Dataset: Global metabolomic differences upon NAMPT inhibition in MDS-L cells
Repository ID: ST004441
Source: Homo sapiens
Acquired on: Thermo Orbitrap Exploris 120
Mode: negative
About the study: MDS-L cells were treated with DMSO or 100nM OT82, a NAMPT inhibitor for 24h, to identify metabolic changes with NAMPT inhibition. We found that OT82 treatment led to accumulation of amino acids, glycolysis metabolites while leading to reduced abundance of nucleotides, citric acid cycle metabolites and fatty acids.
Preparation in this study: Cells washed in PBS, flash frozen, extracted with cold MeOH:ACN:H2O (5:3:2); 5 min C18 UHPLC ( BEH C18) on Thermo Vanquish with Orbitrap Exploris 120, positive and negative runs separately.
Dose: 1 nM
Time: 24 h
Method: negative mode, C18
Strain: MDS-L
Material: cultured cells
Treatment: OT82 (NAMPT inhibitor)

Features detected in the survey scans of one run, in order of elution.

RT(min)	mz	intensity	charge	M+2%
0.04	124.040	8.1e4	-	-
0.05	109.041	6.5e4	-	-
0.05	118.016	2.8e4	-	-
0.07	146.963	2.9e4	-	-
0.07	124.040	7.2e4	-	-
0.08	188.972	9.4e4	-	-
0.10	85.004	1.2e5	-	-
0.10	124.040	6.9e4	-	-
0.10	109.041	7.0e4	-	-
0.10	118.016	2.8e4	-	-
0.11	126.905	9.3e4	-	-
0.11	162.056	3.0e4	-	-
0.13	124.040	6.8e4	-	-
0.13	97.041	1.1e5	1	-
0.13	120.032	1.1e5	1	-
0.13	112.986	8.9e4	-	-
0.13	109.041	6.4e4	-	-
0.15	87.009	8.1e4	-	-
0.16	112.986	8.9e4	-	-
0.17	162.056	3.2e4	-	-
0.18	94.030	2.7e4	-	-
0.20	94.981	1.5e5	-	-
0.20	109.041	7.5e4	-	-
0.20	87.009	8.1e4	-	-
0.21	94.030	3.3e4	-	-
0.23	118.016	2.9e4	-	-
0.24	94.981	1.4e5	-	-
0.24	124.040	7.1e4	-	-
0.25	120.032	1.1e5	-	-
0.26	94.030	3.3e4	-	-
0.26	116.973	1.1e5	-	-
0.29	124.040	8.0e4	-	-
0.29	114.934	8.4e4	-	-
0.30	87.009	7.9e4	-	-
0.31	72.009	9.6e4	-	-
0.31	99.020	7.8e4	-	-
0.31	109.041	6.5e4	-	-
0.32	155.002	1.4e5	-	-
0.33	124.040	7.6e4	-	-
0.34	118.016	2.7e4	-	-
0.36	112.986	1.0e5	-	-
0.36	94.030	3.1e4	-	-
0.37	87.009	8.9e4	-	-
0.37	124.040	8.8e4	-	-
0.37	85.004	1.1e5	-	-
0.37	116.973	1.0e5	-	-
0.38	99.020	7.2e4	-	-
0.38	109.041	6.4e4	-	-
0.38	97.041	1.1e5	1	-
0.38	166.994	7.5e4	-	-
0.40	118.016	3.1e4	-	-
0.40	121.030	1.0e5	-	-
0.41	126.905	8.8e4	-	-
0.41	109.041	6.4e4	-	-
0.43	160.977	9.2e4	-	-
0.43	155.002	1.4e5	-	-
0.44	109.041	5.8e4	-	-
0.46	124.040	8.1e4	1	-
0.46	143.035	3.2e4	-	-
0.46	85.004	1.0e5	-	-
0.46	87.009	7.6e4	-	-
0.46	109.041	6.7e4	-	-
0.46	162.056	3.2e4	-	-
0.47	188.972	1.1e5	-	-
0.47	94.030	3.1e4	-	-
0.49	121.030	1.1e5	-	-
0.50	114.934	7.9e4	-	-
0.50	177.968	1.1e5	-	-
0.52	94.981	1.2e5	-	-
0.52	78.959	1.1e5	-	-
0.52	97.041	1.1e5	-	-
0.52	127.040	3.7e4	-	-
0.52	562.906	3.8e4	-	-
0.52	621.929	3.4e4	-	-
0.52	360.971	4.4e4	-	-
0.52	288.947	2.8e4	-	-
0.53	116.035	8.6e4	-	-
0.53	622.927	3.3e4	1	-
0.53	527.971	6.0e4	-	-
0.53	316.890	3.3e4	-	-
0.54	325.065	7.2e4	-	-
0.54	217.854	2.8e4	-	-
0.54	448.004	2.8e4	-	-
0.54	633.127	1.4e5	1	-
0.54	216.854	1.1e5	-	-
0.54	287.982	9.2e4	-	-
0.54	587.030	6.3e4	-	-
0.54	342.044	6.3e4	-	-
0.54	196.023	5.0e4	-	-
0.54	628.056	4.5e4	-	-
0.54	324.042	4.1e4	-	-
0.54	272.009	2.9e4	-	-
0.54	158.939	2.9e4	-	-
0.54	561.908	2.8e4	-	-
0.55	403.008	2.4e5	-	-
0.55	232.939	2.0e5	-	-
0.55	121.030	1.2e5	-	-
0.55	419.988	8.4e4	-	-
0.55	306.568	6.8e4	-	-
0.55	165.019	6.6e4	-	-
